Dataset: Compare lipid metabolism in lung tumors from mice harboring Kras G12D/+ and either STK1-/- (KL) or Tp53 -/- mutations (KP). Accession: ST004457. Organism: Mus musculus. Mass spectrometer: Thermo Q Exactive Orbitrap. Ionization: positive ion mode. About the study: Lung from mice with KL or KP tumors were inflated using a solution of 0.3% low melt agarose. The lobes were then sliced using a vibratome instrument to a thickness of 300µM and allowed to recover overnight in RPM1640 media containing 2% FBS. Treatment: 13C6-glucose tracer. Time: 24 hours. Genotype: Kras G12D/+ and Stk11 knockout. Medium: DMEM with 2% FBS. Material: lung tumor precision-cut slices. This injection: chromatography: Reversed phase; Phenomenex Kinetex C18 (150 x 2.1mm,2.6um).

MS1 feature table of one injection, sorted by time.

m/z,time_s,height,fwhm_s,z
904.805,877,6.8e6,19,-
731.592,877,4.4e6,6,1
654.658,877,3.5e6,6,1
735.605,877,2.6e6,6,1
728.582,877,2.3e6,6,1
940.808,877,1.2e6,17,-
828.648,878,4.2e6,7,1
908.757,878,1.6e6,16,-
930.780,878,1.0e6,14,-
906.751,878,8.0e6,17,-
629.550,878,4.4e6,6,1
994.768,878,2.0e6,9,-
952.745,878,1.1e6,20,-
662.685,878,1.0e6,5,-
800.697,879,1.7e6,13,1
931.806,879,1.0e6,15,-
636.629,879,5.0e6,5,1
618.618,879,4.7e6,5,1
919.748,879,1.9e6,23,-
886.820,879,1.5e6,19,-
655.566,880,5.5e6,6,1
993.765,880,2.6e6,10,-
920.751,880,2.2e6,18,1
677.548,880,2.1e6,6,1
951.742,880,1.5e6,15,-
917.742,880,1.5e6,25,-
889.830,880,8.5e5,14,-
929.778,880,2.2e6,16,-
919.717,880,1.8e6,14,-
990.755,880,1.5e6,10,1
600.507,880,9.8e5,17,-
995.772,880,9.2e5,10,-
667.607,880,8.2e5,6,-
845.832,881,3.7e6,16,-
845.733,881,3.3e6,18,1
852.745,881,3.0e6,14,1
1001.836,881,2.3e6,27,-
916.677,881,9.3e5,8,1
580.529,881,8.8e5,19,-
872.702,882,2.0e6,10,-
841.818,883,3.5e6,20,-
883.810,883,1.4e6,14,1
861.774,883,8.4e6,23,1
838.808,883,4.6e6,19,-
928.775,883,3.3e6,15,-
849.845,883,2.4e6,17,-
666.603,883,1.4e6,11,-
920.710,884,8.0e6,21,1
877.787,884,4.6e6,18,1
1000.834,884,3.3e6,21,-
846.835,884,2.5e6,15,-
885.815,884,1.9e6,14,-
873.706,884,1.6e6,11,1
986.749,884,1.0e6,9,-
663.648,884,9.2e5,4,-
852.854,884,8.6e5,15,-
1707.521,884,8.4e5,8,1
918.747,884,8.4e5,24,-
843.825,884,4.1e6,17,1
840.815,884,3.1e6,19,-
847.838,884,3.1e6,17,-
622.577,884,8.2e5,7,1
607.566,885,9.6e5,9,-
832.726,885,1.2e6,23,1
923.727,885,1.1e6,23,-
853.858,885,9.6e5,15,1
876.784,886,8.7e6,18,-
839.811,886,5.5e6,20,-
756.635,886,4.4e6,7,1
842.821,886,2.6e6,18,-
897.711,886,2.5e6,13,-
848.841,886,2.2e6,16,-
851.851,886,1.9e6,14,-
881.801,886,1.6e6,14,-
709.599,886,1.5e6,6,-
708.596,886,1.2e6,6,-
706.589,886,1.3e6,7,-
526.482,887,9.7e5,11,-
930.814,887,8.1e5,12,-
916.738,888,2.2e6,24,-
707.593,888,1.7e6,6,-
887.822,888,1.3e6,20,-
905.757,888,3.4e6,20,1
704.582,888,2.1e6,5,1
1022.817,888,1.6e6,21,1
850.848,888,1.4e6,15,-
759.617,888,9.6e5,5,-
758.614,889,1.1e6,9,-
648.593,889,5.2e6,5,1
943.748,889,3.0e6,10,-
878.763,889,1.4e6,19,-
761.590,889,1.3e6,12,-
768.671,889,9.1e5,13,-
840.728,890,1.1e6,7,-
676.660,891,2.7e6,5,1
931.754,891,2.5e6,20,-
770.705,891,1.2e6,12,-
704.634,891,1.0e6,15,-
940.739,891,2.2e6,10,1
769.702,892,2.6e6,11,-
880.688,892,8.4e5,8,1
683.592,893,3.8e6,6,1
687.606,893,3.1e6,6,1
944.752,893,1.9e6,14,-
662.644,893,1.5e6,7,1
754.656,893,1.4e6,10,1
894.865,893,8.8e5,12,-
980.278,893,2.7e6,5,1
916.837,893,2.4e6,15,-
680.582,893,2.1e6,5,1
624.593,893,1.4e6,7,1
932.757,893,8.5e5,19,-
917.699,894,2.4e6,19,-
918.843,894,2.2e6,17,-
912.794,894,9.4e5,26,-
834.718,894,2.1e6,6,1
644.634,894,1.5e6,6,1
921.853,895,3.2e6,15,1
913.877,895,1.6e6,20,-
950.817,896,8.4e6,36,-
941.801,896,1.5e6,16,-
947.729,896,1.2e6,9,-
913.827,896,6.8e6,17,-
915.834,896,3.9e6,16,-
920.850,896,2.2e6,17,-
692.619,896,1.3e6,7,1
925.865,896,1.3e6,13,-
905.800,897,8.8e6,17,1
917.840,897,3.1e6,17,-
730.598,897,8.6e5,7,-
912.874,897,2.5e6,18,-
551.504,897,2.3e6,36,-
929.792,897,1.6e6,15,-
907.744,897,9.9e5,10,-
914.830,898,3.5e6,15,-
919.847,898,3.3e6,17,-
735.614,898,1.4e6,6,1
914.769,899,1.2e6,14,1
658.585,899,1.1e6,7,-
734.611,899,1.1e6,6,-
912.823,899,5.6e6,17,-
554.513,899,2.9e6,27,1
930.793,899,1.2e6,12,-
733.608,899,9.7e5,6,-
1440.992,900,1.3e6,5,1
674.608,900,5.8e6,6,1
657.582,900,2.6e6,5,-
638.644,900,2.0e6,5,1
626.513,900,9.9e5,13,-
766.634,900,8.9e5,5,1
866.724,901,5.4e6,16,1
942.804,901,9.7e5,4,-
873.750,901,9.6e5,12,1
660.614,901,8.4e5,29,-
869.734,901,7.1e6,20,-
552.498,901,2.1e6,21,-
809.763,901,1.0e6,9,-
830.699,901,8.5e5,12,-
808.777,902,1.4e6,27,-
976.833,902,3.6e6,26,-
805.751,902,2.5e6,9,1
827.710,903,4.9e6,18,1
802.741,903,2.2e6,9,-
870.737,903,5.3e6,18,-
803.744,904,3.1e6,11,1
977.839,904,3.0e6,24,1
549.488,904,2.8e6,15,-
848.734,904,6.7e6,6,1
799.731,904,3.4e6,11,1
1630.487,904,9.4e5,10,1
800.673,905,1.4e6,13,1
709.608,905,1.2e6,7,1
843.684,905,1.2e6,14,-
716.634,905,7.7e6,16,-
807.758,905,1.5e6,10,-
855.776,906,8.5e5,12,-
717.637,907,4.0e6,17,-
966.755,907,3.0e6,34,-
670.711,907,1.9e6,6,-
646.681,907,1.5e6,6,1
843.730,907,7.4e6,20,1
654.658,907,5.8e6,7,1
636.647,907,4.8e6,6,1
970.768,907,2.8e6,25,-
666.698,907,2.6e6,6,1
648.688,907,2.1e6,5,1
664.691,907,1.8e6,7,-
614.623,907,1.6e6,6,-
662.685,907,1.5e6,6,1
672.718,907,1.2e6,6,1
709.692,907,1.0e6,5,1
615.627,907,1.0e6,6,-
678.738,907,8.6e5,7,1
654.707,907,8.3e5,7,-
672.626,908,6.0e6,7,1
638.654,908,3.9e6,6,1
658.671,908,2.1e6,5,-
1300.283,908,1.4e6,5,1
652.700,908,1.4e6,6,1
665.695,908,1.3e6,5,-
